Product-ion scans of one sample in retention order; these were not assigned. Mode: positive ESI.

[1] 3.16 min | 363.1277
363.1285 ... 100;
282.0980 ... 22;
268.0558 ... 19;
177.0552 ... 17;
195.0675 ... 17;
199.0738 ... 17;
267.1035 ... 17;
285.0648 ... 16;
287.0657 ... 16;
233.0784 ... 15;
361.1758 ... 15;
222.0721 ... 12;
204.0671 ... 11;
228.0749 ... 11;
150.0584 ... 11;
307.1544 ... 11;
343.1105 ... 10;
143.1010 ... 10

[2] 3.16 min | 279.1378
267.0905 ... 100;
230.0651 ... 28;
195.0689 ... 21;
222.0779 ... 20;
149.0605 ... 19;
261.1319 ... 19;
197.0588 ... 18;
207.0782 ... 18;
179.0035 ... 17;
199.0784 ... 16;
258.0838 ... 16;
223.0438 ... 16;
211.0778 ... 15;
215.0233 ... 15;
223.0825 ... 15;
217.1554 ... 14;
237.0857 ... 14;
172.0807 ... 12

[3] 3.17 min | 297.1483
297.1506 ... 100;
279.1395 ... 76;
211.0795 ... 44;
105.0341 ... 39;
215.0241 ... 37;
285.0662 ... 29;
247.0891 ... 29;
223.0742 ... 28;
125.0958 ... 26;
230.0741 ... 25;
238.1028 ... 25;
199.0750 ... 24;
213.0957 ... 21;
197.0624 ... 19;
235.0825 ... 18;
225.0886 ... 17;
286.0399 ... 17;
261.1823 ... 17

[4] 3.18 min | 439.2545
233.0789 ... 100;
89.0602 ... 12;
133.0848 ... 11;
437.2397 ... 8;
283.0278 ... 7;
188.1033 ... 7;
437.1375 ... 7;
177.1145 ... 4;
181.0457 ... 4;
221.1403 ... 4;
247.0854 ... 4;
341.1180 ... 3;
87.0481 ... 3;
166.0890 ... 3;
105.0369 ... 3;
211.0947 ... 3;
381.1325 ... 2;
347.0167 ... 2

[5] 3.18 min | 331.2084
331.2093 ... 100;
149.0600 ... 73;
230.0717 ... 12;
329.1942 ... 8;
105.0345 ... 7;
150.0631 ... 5;
247.0862 ... 5;
245.0967 ... 4;
232.0649 ... 3;
239.0834 ... 3;
99.0443 ... 2;
326.0761 ... 2;
205.0736 ... 2;
79.0526 ... 2;
293.1732 ... 2;
316.8098 ... 2;
197.1120 ... 2;
295.1875 ... 2

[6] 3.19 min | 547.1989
337.1053 ... 100;
338.1095 ... 20;
233.0785 ... 12;
234.0855 ... 3

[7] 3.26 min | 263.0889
263.0863 ... 100;
231.0622 ... 60;
201.2366 ... 12;
220.1429 ... 10;
233.1249 ... 9;
81.0720 ... 9;
216.0526 ... 9;
247.1344 ... 8;
241.0862 ... 8;
161.0545 ... 8;
215.0873 ... 8;
245.0831 ... 8;
128.9864 ... 7;
129.0199 ... 7;
149.0602 ... 7;
180.0803 ... 7;
242.0754 ... 7;
246.1422 ... 7

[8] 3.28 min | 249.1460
249.1444 ... 100;
176.0259 ... 15;
157.1205 ... 11;
218.0883 ... 10;
218.1105 ... 10;
170.9618 ... 9;
216.0241 ... 8;
208.9876 ... 7;
116.9816 ... 7;
160.0519 ... 7;
233.0700 ... 7;
99.0812 ... 6;
83.0859 ... 6;
233.1530 ... 6;
203.0439 ... 5;
117.0925 ... 5

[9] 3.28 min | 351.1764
351.1814 ... 100;
235.0945 ... 72;
349.2007 ... 20;
307.1428 ... 19;
191.0633 ... 18;
209.0753 ... 18;
333.2061 ... 15;
293.1406 ... 13;
227.1478 ... 11;
149.0626 ... 10;
173.0480 ... 10;
277.1036 ... 10;
174.0673 ... 10;
349.1584 ... 10;
333.0909 ... 9;
131.0882 ... 8;
177.0830 ... 8;
207.1459 ... 8

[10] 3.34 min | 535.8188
133.0842 ... 100;
535.8209 ... 78;
527.8077 ... 76;
527.3179 ... 76;
89.0576 ... 72;
177.1152 ... 63;
276.1639 ... 54;
210.1183 ... 49;
528.3473 ... 45;
188.1055 ... 34;
149.0573 ... 34;
516.3281 ... 32;
525.8416 ... 30;
527.2867 ... 30;
233.0724 ... 30;
232.1301 ... 29;
265.1329 ... 27;
528.3124 ... 27

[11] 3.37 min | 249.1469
249.1441 ... 100;
207.1159 ... 10;
230.9497 ... 9;
203.0641 ... 8;
201.0600 ... 7;
209.0859 ... 7;
130.0641 ... 6;
216.0258 ... 6;
152.9643 ... 6;
245.0297 ... 6;
179.8147 ... 6;
201.0802 ... 6;
215.0164 ... 6;
105.0311 ... 5;
123.0813 ... 5;
223.1019 ... 5;
231.1538 ... 5;
212.9055 ... 5

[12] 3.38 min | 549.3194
337.1052 ... 100;
338.1082 ... 22;
233.0792 ... 11;
221.1376 ... 9;
177.1134 ... 8;
89.0601 ... 8;
144.0773 ... 8;
254.1426 ... 8;
133.0872 ... 7;
233.1162 ... 5;
188.1048 ... 4;
234.0815 ... 4;
134.0850 ... 3;
276.1521 ... 3;
549.3273 ... 3;
339.1088 ... 3;
166.0902 ... 3;
232.1218 ... 2

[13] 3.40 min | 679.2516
365.1370 ... 100;
337.1053 ... 58;
366.1391 ... 24;
338.1080 ... 10;
335.1859 ... 6;
367.1511 ... 5;
590.8123 ... 4;
417.8789 ... 4;
285.0413 ... 4;
246.1842 ... 4;
369.1389 ... 4;
411.1068 ... 4;
365.1841 ... 3;
196.9382 ... 3;
619.0822 ... 3;
366.1908 ... 3;
384.0732 ... 3;
409.1436 ... 3

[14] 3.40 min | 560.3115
89.0612 ... 100;
133.0852 ... 78;
177.1095 ... 66;
560.3076 ... 54;
337.1080 ... 46;
221.1370 ... 44;
102.0645 ... 16;
249.1428 ... 16;
243.1499 ... 12;
222.1169 ... 12;
312.9854 ... 12;
155.1017 ... 11;
543.1896 ... 11;
148.1164 ... 10;
276.1573 ... 10;
309.1962 ... 10;
132.9746 ... 10;
254.1095 ... 10

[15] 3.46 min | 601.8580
601.8526 ... 100;
177.1108 ... 56;
89.0564 ... 41;
133.0816 ... 35;
289.1048 ... 30;
593.3470 ... 29;
298.1652 ... 28;
409.0481 ... 27;
427.1065 ... 23;
285.1638 ... 23;
305.0337 ... 23;
87.0455 ... 22;
365.1452 ... 22;
599.8936 ... 21;
291.1533 ... 21;
363.1219 ... 19;
297.1548 ... 18;
398.2593 ... 18

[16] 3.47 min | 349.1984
349.2006 ... 100;
347.1799 ... 18;
309.0999 ... 14;
261.0036 ... 13;
182.0508 ... 11;
274.0626 ... 10;
316.9974 ... 10;
181.0352 ... 9;
257.1514 ... 9;
149.0565 ... 8;
305.1803 ... 8;
251.0936 ... 7;
284.9909 ... 7;
138.0328 ... 7;
275.2024 ... 7;
235.0049 ... 7;
267.8971 ... 7;
271.0124 ... 7

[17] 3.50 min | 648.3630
337.1040 ... 100;
648.3649 ... 29;
338.1103 ... 16;
645.8852 ... 7;
646.3865 ... 5;
149.0573 ... 4;
89.0591 ... 4;
637.3727 ... 3;
177.1131 ... 3;
133.0889 ... 2;
276.1626 ... 2;
276.9775 ... 2

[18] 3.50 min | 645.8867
645.8891 ... 100;
337.1027 ... 92;
133.0856 ... 32;
177.1165 ... 23;
89.0609 ... 20;
333.1575 ... 19;
643.9174 ... 17;
335.1022 ... 16;
193.0864 ... 15;
634.9318 ... 15;
637.3762 ... 15;
292.0496 ... 14;
307.0909 ... 13;
335.1860 ... 13;
391.8801 ... 13;
435.2433 ... 13;
472.5783 ... 12;
338.0432 ... 12

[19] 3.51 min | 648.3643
337.1047 ... 100;
648.3629 ... 17;
338.1067 ... 16;
645.8647 ... 5;
133.0861 ... 4;
221.1374 ... 3;
105.0327 ... 3;
637.3779 ... 3;
646.4128 ... 3;
335.1821 ... 2;
469.0663 ... 2

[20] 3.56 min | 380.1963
380.1972 ... 100;
299.1409 ... 34;
306.1622 ... 10;
184.0967 ... 10;
300.1418 ... 7;
227.1223 ... 6;
319.1791 ... 5;
149.0589 ... 5;
292.1532 ... 5;
240.1291 ... 5;
293.1375 ... 5;
160.0653 ... 4;
179.1091 ... 4;
235.1241 ... 4;
365.1187 ... 4;
305.1218 ... 4;
192.1137 ... 4;
271.1471 ... 4

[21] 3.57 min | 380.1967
380.1998 ... 100;
299.1396 ... 24;
320.1720 ... 12;
287.1470 ... 8;
240.1239 ... 7;
334.0900 ... 6;
256.1186 ... 6;
299.9147 ... 6;
331.2165 ... 6;
155.0352 ... 6;
281.1245 ... 6;
289.1454 ... 6;
112.9928 ... 5;
285.0662 ... 5;
185.0206 ... 5;
215.0331 ... 5;
250.0876 ... 5;
307.1813 ... 5

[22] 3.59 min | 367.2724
365.1351 ... 100;
195.0999 ... 33;
365.1933 ... 20;
117.0965 ... 7;
105.0351 ... 5;
225.1103 ... 4;
203.0956 ... 4;
93.0687 ... 4;
333.1701 ... 4;
349.2048 ... 3;
365.2311 ... 3;
175.1227 ... 3;
178.9584 ... 3;
233.1764 ... 3;
183.1251 ... 3;
248.8224 ... 3;
310.0873 ... 3;
239.0311 ... 3

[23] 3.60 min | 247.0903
247.0921 ... 100;
105.0314 ... 15;
215.0301 ... 13;
237.0256 ... 11;
116.9865 ... 8;
95.0827 ... 8;
187.1113 ... 8;
93.0736 ... 7;
165.0922 ... 7;
195.0546 ... 7;
77.0377 ... 7;
231.1086 ... 7;
210.0983 ... 6;
180.1020 ... 5

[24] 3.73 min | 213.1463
213.1440 ... 100;
150.0616 ... 19;
105.0331 ... 17;
152.0759 ... 11;
167.1485 ... 10;
142.0947 ... 10;
179.0880 ... 9;
138.0265 ... 7;
136.1182 ... 7;
197.0472 ... 7;
153.0541 ... 6;
113.9657 ... 6;
188.9244 ... 6;
99.0431 ... 5;
106.0323 ... 5;
166.0916 ... 5;
196.2448 ... 5;
119.0871 ... 5

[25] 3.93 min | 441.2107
441.2081 ... 100;
425.3135 ... 13;
233.0783 ... 11;
117.0865 ... 11;
211.0932 ... 10;
281.1206 ... 9;
439.2329 ... 9;
321.1218 ... 9;
191.1121 ... 9;
274.9686 ... 8;
423.2370 ... 8;
175.1307 ... 8;
258.1038 ... 8;
366.1667 ... 8;
407.1969 ... 8;
107.0730 ... 8;
223.0499 ... 8;
313.1043 ... 8

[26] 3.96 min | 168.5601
105.0338 ... 100;
166.0566 ... 51;
157.0532 ... 36;
151.0269 ... 13;
133.0141 ... 13;
135.0725 ... 11;
148.0588 ... 10;
106.0377 ... 8;
115.0079 ... 8;
112.9902 ... 8;
95.0527 ... 7;
148.9916 ... 5;
84.9614 ... 5;
155.0356 ... 5;
131.0025 ... 5

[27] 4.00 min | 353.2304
353.2297 ... 100;
215.0186 ... 10;
351.2078 ... 7;
313.1015 ... 6;
332.1622 ... 5;
299.0717 ... 5;
235.1276 ... 4;
191.1148 ... 4;
163.1092 ... 4;
190.9621 ... 4;
319.2307 ... 4;
351.2485 ... 4;
131.0910 ... 4;
176.0730 ... 4;
262.1559 ... 4;
149.0969 ... 3;
315.1045 ... 3;
99.0811 ... 3

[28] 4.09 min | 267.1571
267.1564 ... 100;
105.0319 ... 5;
205.0855 ... 5;
233.1523 ... 5;
235.1287 ... 4;
187.1003 ... 4;
109.0290 ... 4;
197.0237 ... 4;
247.7453 ... 3;
252.1711 ... 3;
265.0114 ... 3;
142.9991 ... 3;
153.0648 ... 3;
222.1088 ... 3;
201.0045 ... 3;
95.0874 ... 3;
189.0426 ... 3;
193.1193 ... 3

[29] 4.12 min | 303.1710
303.1673 ... 100;
243.1522 ... 44;
215.1174 ... 20;
242.1415 ... 19;
230.1500 ... 17;
105.0337 ... 15;
274.1334 ... 14;
180.0813 ... 13;
213.1065 ... 12;
124.0661 ... 11;
184.1097 ... 11;
244.1411 ... 11;
281.0200 ... 11;
263.9503 ... 10;
178.9986 ... 9;
185.1018 ... 9;
275.1173 ... 9;
301.2148 ... 9

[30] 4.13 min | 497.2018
259.0934 ... 100;
261.1090 ... 41;
497.1957 ... 13;
260.0973 ... 8;
262.1114 ... 7;
259.0411 ... 3;
437.1864 ... 3;
179.1089 ... 3;
139.0761 ... 3;
495.2916 ... 2

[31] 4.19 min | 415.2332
415.2303 ... 100;
125.0959 ... 28;
227.1280 ... 24;
189.1143 ... 21;
171.1028 ... 12;
97.1012 ... 10;
397.2193 ... 8;
261.1084 ... 5;
105.0333 ... 5;
257.1426 ... 5;
239.1221 ... 5;
83.0893 ... 4;
381.4681 ... 4;
149.0576 ... 4;
413.2619 ... 4;
175.1126 ... 4;
235.1355 ... 4;
371.1978 ... 3

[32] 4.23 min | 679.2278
365.1349 ... 100;
337.1046 ... 75;
366.1382 ... 51;
338.1107 ... 9;
363.2258 ... 7;
586.3145 ... 6;
365.1898 ... 6;
468.0952 ... 6;
254.1284 ... 5;
460.9999 ... 5;
406.8481 ... 5;
608.9365 ... 5;
309.0523 ... 5;
367.2235 ... 5;
183.1208 ... 4;
389.1897 ... 4;
437.1752 ... 4;
440.1714 ... 4

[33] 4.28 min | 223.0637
223.0631 ... 100;
209.0204 ... 36;
190.9992 ... 29;
105.0351 ... 19;
210.0131 ... 19;
96.0280 ... 16;
163.0655 ... 15;
201.9296 ... 15;
214.1024 ... 14;
217.0586 ... 14;
151.0280 ... 13;
180.9862 ... 13;
211.1135 ... 13;
181.0515 ... 12;
130.0626 ... 12;
142.1280 ... 11;
145.1049 ... 11;
167.0541 ... 11

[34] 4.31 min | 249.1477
249.1456 ... 100;
115.1107 ... 10;
165.1282 ... 7;
170.0804 ... 6;
206.9527 ... 6;
246.1030 ... 5;
117.0905 ... 5;
187.0876 ... 5;
233.1623 ... 5;
113.0996 ... 5;
204.0176 ... 4;
215.0207 ... 4;
247.1292 ... 4;
232.1718 ... 4

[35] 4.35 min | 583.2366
583.2398 ... 100;
463.1916 ... 43;
523.2142 ... 42;
201.1264 ... 22;
143.0869 ... 21;
403.1777 ... 19;
95.0528 ... 12;
211.9597 ... 12;
524.2081 ... 11;
581.3663 ... 11;
202.1336 ... 11;
343.1497 ... 11;
267.1689 ... 10;
393.0683 ... 9;
418.0369 ... 9;
337.1063 ... 8;
531.9987 ... 8;
198.9160 ... 7

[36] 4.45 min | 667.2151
353.0992 ... 100;
337.1055 ... 46;
354.1039 ... 22;
338.1096 ... 9;
355.1009 ... 3

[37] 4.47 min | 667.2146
353.1005 ... 100;
337.1053 ... 45;
354.1017 ... 14;
338.1086 ... 11;
351.9056 ... 3;
355.1040 ... 3;
149.0602 ... 2;
337.0442 ... 2;
640.0605 ... 2;
351.2207 ... 2;
622.2960 ... 2;
121.0326 ... 2;
228.9073 ... 2;
405.2006 ... 2

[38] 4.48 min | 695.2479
353.0992 ... 100;
365.1354 ... 50;
337.1070 ... 27;
366.1435 ... 20;
589.9924 ... 13;
353.2439 ... 12;
177.0910 ... 11;
578.4123 ... 11;
181.0739 ... 10;
431.1870 ... 10;
355.0908 ... 10;
139.0771 ... 9;
177.1172 ... 9;
347.1913 ... 9;
355.1516 ... 9;
369.8712 ... 9;
493.1751 ... 9;
404.0396 ... 9

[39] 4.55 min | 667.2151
337.1044 ... 100;
353.0995 ... 83;
354.1027 ... 17;
338.1102 ... 17;
335.1847 ... 9;
335.2081 ... 6;
609.2467 ... 5;
339.1078 ... 4;
126.0923 ... 3;
353.0358 ... 3;
252.1705 ... 3;
347.1864 ... 3;
309.1627 ... 3;
373.1671 ... 3;
81.0309 ... 3;
336.2229 ... 2;
543.6272 ... 2;
489.2057 ... 2

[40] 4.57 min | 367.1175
365.1377 ... 100;
365.1955 ... 6;
233.0791 ... 5;
349.1617 ... 4;
349.8371 ... 3;
351.2090 ... 3;
365.2309 ... 3;
149.0512 ... 3;
337.8420 ... 3;
225.0456 ... 3;
261.1202 ... 3;
275.0951 ... 3;
325.1362 ... 3;
239.0948 ... 3;
202.9029 ... 3;
329.0995 ... 2;
199.0260 ... 2;
282.6896 ... 2

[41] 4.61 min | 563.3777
563.3750 ... 100;
337.1088 ... 7;
561.3480 ... 6;
353.0976 ... 4;
338.1117 ... 3;
278.9719 ... 3;
373.1895 ... 3;
441.5380 ... 3;
345.1234 ... 3;
207.1131 ... 3;
322.0569 ... 2;
259.1009 ... 2;
543.2827 ... 2;
117.9916 ... 2;
328.0785 ... 2;
196.0264 ... 2;
371.1521 ... 2;
464.0360 ... 2

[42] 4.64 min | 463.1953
463.1947 ... 100;
347.1090 ... 17;
308.9357 ... 4;
136.9339 ... 3;
233.0829 ... 3;
119.0516 ... 3;
461.2162 ... 3;
461.2682 ... 3;
307.9085 ... 3;
345.1628 ... 3;
149.0634 ... 3;
278.1703 ... 3;
321.1339 ... 3;
140.9860 ... 3;
160.0729 ... 3;
232.2596 ... 3;
317.0412 ... 3;
123.0826 ... 2

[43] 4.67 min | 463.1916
463.1949 ... 100;
461.2527 ... 10;
461.2939 ... 5;
443.2657 ... 5;
347.1069 ... 5;
288.0334 ... 4;
255.1508 ... 3;
234.0829 ... 2;
395.8778 ... 2;
115.0745 ... 2;
117.0912 ... 2;
165.0961 ... 2;
434.6625 ... 2;
90.9804 ... 2;
362.2650 ... 2;
371.0779 ... 2;
445.2708 ... 2;
345.1145 ... 2

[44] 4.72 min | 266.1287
210.0673 ... 100;
238.0984 ... 74;
140.0047 ... 43;
182.0307 ... 37;
173.0772 ... 36;
237.0595 ... 35;
219.0731 ... 32;
163.0082 ... 27;
182.2054 ... 26;
126.9792 ... 23;
211.1736 ... 23;
140.1564 ... 22;
191.0364 ... 22;
219.0492 ... 22;
149.0608 ... 21;
220.0517 ... 18;
112.9565 ... 18;
83.0846 ... 17

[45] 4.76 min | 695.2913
695.2833 ... 100;
635.2677 ... 33;
575.2530 ... 18;
459.2303 ... 16;
253.1396 ... 16;
337.1090 ... 14;
184.0769 ... 14;
543.7148 ... 13;
383.2178 ... 13;
445.7593 ... 13;
563.7590 ... 13;
693.3809 ... 13;
169.1032 ... 12;
270.1357 ... 12;
449.1529 ... 12;
534.2583 ... 11;
693.3460 ... 11;
308.0781 ... 11

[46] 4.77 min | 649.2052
337.1047 ... 100;
338.1078 ... 22;
335.0889 ... 15;
337.0540 ... 6;
339.1166 ... 4;
335.2168 ... 2;
336.0945 ... 2;
647.3389 ... 2

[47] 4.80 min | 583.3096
583.3055 ... 100;
337.1036 ... 43;
395.2034 ... 20;
338.1060 ... 12;
423.1933 ... 10;
394.0632 ... 10;
581.3336 ... 10;
227.1375 ... 10;
271.1619 ... 7;
120.0819 ... 7;
171.1074 ... 7;
137.0632 ... 7;
348.2915 ... 7;
404.8930 ... 6;
172.9549 ... 6;
243.0004 ... 6;
300.2046 ... 6;
329.0099 ... 6

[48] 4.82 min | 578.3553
337.1036 ... 100;
261.1115 ... 55;
365.1351 ... 33;
338.1059 ... 32;
334.2216 ... 13;
543.3072 ... 13;
448.2730 ... 13;
267.1579 ... 12;
263.1507 ... 11;
375.2069 ... 11;
366.1340 ... 11;
401.2082 ... 11;
219.0059 ... 10;
545.3900 ... 10;
197.0877 ... 10;
525.2408 ... 10;
561.3500 ... 10;
235.1083 ... 9

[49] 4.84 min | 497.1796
497.1812 ... 100;
205.1639 ... 11;
261.1099 ... 10;
225.0653 ... 9;
213.0311 ... 9;
403.0408 ... 9;
232.1315 ... 8;
495.2888 ... 8;
495.1939 ... 7;
133.0862 ... 7;
215.1146 ... 7;
361.2014 ... 7;
439.0338 ... 7;
175.1480 ... 7;
214.9914 ... 7;
229.1889 ... 7;
218.1937 ... 6;
314.2154 ... 6

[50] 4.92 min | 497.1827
497.1801 ... 100;
261.1125 ... 7;
233.0808 ... 6;
209.1546 ... 5;
381.0929 ... 4;
163.0727 ... 3;
269.1244 ... 3;
384.9427 ... 3;
454.0676 ... 3;
199.1338 ... 3;
107.0876 ... 3;
217.0363 ... 3;
483.3060 ... 3;
457.2951 ... 3;
495.2470 ... 3;
495.3091 ... 3;
213.1187 ... 3;
310.7764 ... 3

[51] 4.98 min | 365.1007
365.1021 ... 100;
149.0596 ... 4;
350.9515 ... 4;
363.2232 ... 4;
318.1950 ... 3;
276.7547 ... 3;
220.0660 ... 2;
150.0246 ... 2;
150.0623 ... 2;
329.2195 ... 2;
327.9419 ... 2;
106.0353 ... 2;
139.0576 ... 2;
180.9780 ... 2;
207.0325 ... 2;
174.0356 ... 2;
305.1414 ... 2;
363.2629 ... 2

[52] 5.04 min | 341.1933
163.0760 ... 100;
339.1147 ... 40;
341.1888 ... 36;
105.0350 ... 29;
338.2894 ... 10;
219.1020 ... 8;
339.1776 ... 8;
143.0492 ... 8;
81.0505 ... 8;
230.2022 ... 7;
253.0163 ... 7;
287.0977 ... 7;
303.0321 ... 7;
85.0905 ... 6;
105.0686 ... 6;
268.0268 ... 6;
339.2394 ... 6;
149.0921 ... 6

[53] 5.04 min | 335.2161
335.2190 ... 100;
149.0598 ... 29;
319.2113 ... 21;
333.2054 ... 19;
150.0626 ... 16;
138.0312 ... 11;
121.0622 ... 11;
174.1008 ... 11;
139.1185 ... 10;
330.1317 ... 9;
289.1793 ... 8;
314.1697 ... 8;
149.8195 ... 8;
215.1399 ... 7;
293.8910 ... 7;
326.1414 ... 7;
290.0848 ... 7;
93.0705 ... 7

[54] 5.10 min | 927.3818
927.3853 ... 100;
923.0127 ... 59;
924.0133 ... 31;
867.3675 ... 22;
790.9747 ... 13;
687.2900 ... 12;
365.2046 ... 8;
143.0854 ... 7;
181.1049 ... 7;
807.3448 ... 7;
868.3557 ... 7;
169.0987 ... 7;
678.9616 ... 6;
381.1326 ... 6;
247.9319 ... 6;
567.2764 ... 6;
565.9500 ... 6;
305.1867 ... 5

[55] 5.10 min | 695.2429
381.1308 ... 100;
337.1024 ... 35;
382.1375 ... 32;
338.1105 ... 5;
383.1127 ... 4;
572.1287 ... 4;
139.0946 ... 4;
302.8788 ... 4;
185.1092 ... 4;
383.1423 ... 3;
547.7070 ... 3;
357.2010 ... 3;
325.1385 ... 3;
351.0603 ... 3;
376.9756 ... 3;
693.3875 ... 3;
259.0947 ... 3;
371.1991 ... 3

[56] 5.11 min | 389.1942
389.1896 ... 100;
233.0802 ... 14;
387.3256 ... 10;
347.0425 ... 7;
207.1413 ... 7;
281.2430 ... 6;
315.9048 ... 6;
387.1911 ... 6;
203.1048 ... 6;
245.1098 ... 6;
273.0772 ... 6;
179.0663 ... 5;
182.9904 ... 5;
267.0076 ... 5;
361.0377 ... 5;
215.0272 ... 5;
251.0942 ... 5;
313.1695 ... 5

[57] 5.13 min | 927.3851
927.3805 ... 100;
923.0128 ... 79;
924.0153 ... 31;
867.3557 ... 11;
365.2137 ... 8;
868.3644 ... 7;
807.3328 ... 6;
627.2682 ... 5;
567.2624 ... 5;
678.9796 ... 5;
791.9997 ... 5;
173.0957 ... 4;
677.9668 ... 4;
790.9880 ... 4;
179.0850 ... 4;
923.8965 ... 4;
145.0968 ... 4;
247.9327 ... 4

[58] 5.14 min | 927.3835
927.3862 ... 100;
923.0079 ... 76;
867.3602 ... 24;
924.0246 ... 24;
868.3743 ... 12;
807.3406 ... 11;
507.2282 ... 7;
141.0707 ... 7;
306.2029 ... 6;
175.1102 ... 6;
181.0976 ... 6;
305.1908 ... 5;
566.9577 ... 5;
247.9282 ... 5;
545.9470 ... 5;
238.1353 ... 5;
567.2484 ... 5;
129.0713 ... 4

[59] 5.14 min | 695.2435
381.1321 ... 100;
382.1344 ... 20;
337.1025 ... 19;
335.2183 ... 3;
371.1781 ... 3;
253.1471 ... 3;
381.0456 ... 3;
341.1759 ... 3;
621.4187 ... 2;
137.8774 ... 2;
175.1121 ... 2;
313.2454 ... 2;
550.0800 ... 2;
167.0689 ... 2;
227.1315 ... 2;
302.6781 ... 2

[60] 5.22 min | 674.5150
365.1388 ... 100;
337.1049 ... 41;
469.2542 ... 17;
227.1337 ... 16;
171.1040 ... 11;
383.2419 ... 11;
197.0026 ... 11;
415.2250 ... 11;
290.1491 ... 11;
163.0750 ... 10;
604.3505 ... 10;
658.3378 ... 10;
142.0758 ... 9;
292.2184 ... 9;
366.1396 ... 9;
491.2091 ... 9;
179.1844 ... 9;
85.1026 ... 9

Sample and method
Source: Homo sapiens
MS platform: maXis
Run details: material: feces
Dataset: Danone fermentation study
MassIVE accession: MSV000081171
